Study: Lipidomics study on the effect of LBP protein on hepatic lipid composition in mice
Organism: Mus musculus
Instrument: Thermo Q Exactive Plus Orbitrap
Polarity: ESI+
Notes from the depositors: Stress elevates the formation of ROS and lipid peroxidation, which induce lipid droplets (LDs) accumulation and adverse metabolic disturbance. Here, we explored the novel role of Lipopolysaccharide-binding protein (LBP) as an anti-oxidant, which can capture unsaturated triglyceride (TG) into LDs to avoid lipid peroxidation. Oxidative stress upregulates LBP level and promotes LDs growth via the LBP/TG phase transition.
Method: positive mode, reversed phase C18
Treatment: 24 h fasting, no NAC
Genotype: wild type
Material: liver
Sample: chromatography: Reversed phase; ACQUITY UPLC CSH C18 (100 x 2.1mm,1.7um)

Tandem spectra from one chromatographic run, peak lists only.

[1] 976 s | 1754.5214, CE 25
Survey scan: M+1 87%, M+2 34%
ABUNDANT (above 33% of base peak) | 575.5021 576.5053 599.5022 600.5057 601.5176 602.5211
LESS ABUNDANT (8-33%) | 81.0703 95.0858 109.1013 123.1168 263.2362
LOW ABUNDANCE (below 8%) | 83.0859 121.1011 135.1165 245.2260 337.2729 881.7567 882.7600

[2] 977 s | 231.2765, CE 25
ABUNDANT (above 33% of base peak) | 75.0496 97.1017 115.0398 121.0267 213.1641

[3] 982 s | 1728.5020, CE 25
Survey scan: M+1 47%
ABUNDANT (above 33% of base peak) | 575.5021 576.5052 599.5023 600.5059
LESS ABUNDANT (8-33%) | 81.0703 95.0858 263.2363 313.2729 573.4862 574.4899 577.5175 578.5212 601.5176 602.5213
LOW ABUNDANCE (below 8%) | 109.1013 123.1168 163.1477 261.2206

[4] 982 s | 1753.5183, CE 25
ABUNDANT (above 33% of base peak) | 575.5022 576.5054 599.5023 600.5060 601.5181 602.5213
LESS ABUNDANT (8-33%) | 81.0703 95.0858 109.1013 121.1011 123.1168 263.2362 339.2884 573.4868 577.5176 578.5204 603.5340 604.5383

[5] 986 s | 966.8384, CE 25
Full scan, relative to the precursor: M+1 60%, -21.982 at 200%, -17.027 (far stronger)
ABUNDANT (above 33% of base peak) | 88.1124

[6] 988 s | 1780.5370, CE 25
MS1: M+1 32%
ABUNDANT (above 33% of base peak) | 577.5176 578.5212 599.5025 625.5181
LESS ABUNDANT (8-33%) | 81.0703 95.0858 203.1790 269.2256 287.2361 313.2751 339.2883 551.5020 575.5021 600.5060 601.5184 602.5214 603.5338 626.5211

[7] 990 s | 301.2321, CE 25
ABUNDANT (above 33% of base peak) | 78.6808 126.5097 192.4314 199.2625

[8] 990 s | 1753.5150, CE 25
ABUNDANT (above 33% of base peak) | 551.5025 575.5020 577.5176 599.5022 601.5182
LESS ABUNDANT (8-33%) | 81.0703 95.0859 109.1012 119.0855 121.1011 133.1011 203.1788 269.2254 287.2367 313.2738 339.2878 603.5340 625.5184

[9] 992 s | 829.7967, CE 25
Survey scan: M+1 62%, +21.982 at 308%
ABUNDANT (above 33% of base peak) | 523.4709 570.5455
LOW ABUNDANCE (below 8%) | 95.0858 225.2208 272.2957

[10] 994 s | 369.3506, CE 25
ABUNDANT (above 33% of base peak) | 369.3491
LESS ABUNDANT (8-33%) | 97.1019 144.9179 147.1163 161.1319 301.2050 301.2419

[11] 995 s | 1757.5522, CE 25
ABUNDANT (above 33% of base peak) | 601.5177 602.5211 603.5333
LESS ABUNDANT (8-33%) | 575.5022 576.5053 577.5175 578.5211 604.5370
LOW ABUNDANCE (below 8%) | 81.0703 83.0859 95.0858 109.1013 263.2362 265.2519

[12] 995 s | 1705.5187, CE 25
ABUNDANT (above 33% of base peak) | 575.5014 576.5048 577.5170 601.5175
LESS ABUNDANT (8-33%) | 95.0857 551.5017 552.5052 578.5204 602.5208
LOW ABUNDANCE (below 8%) | 81.0702 83.0859 109.1012 123.1166 239.2363 263.2360
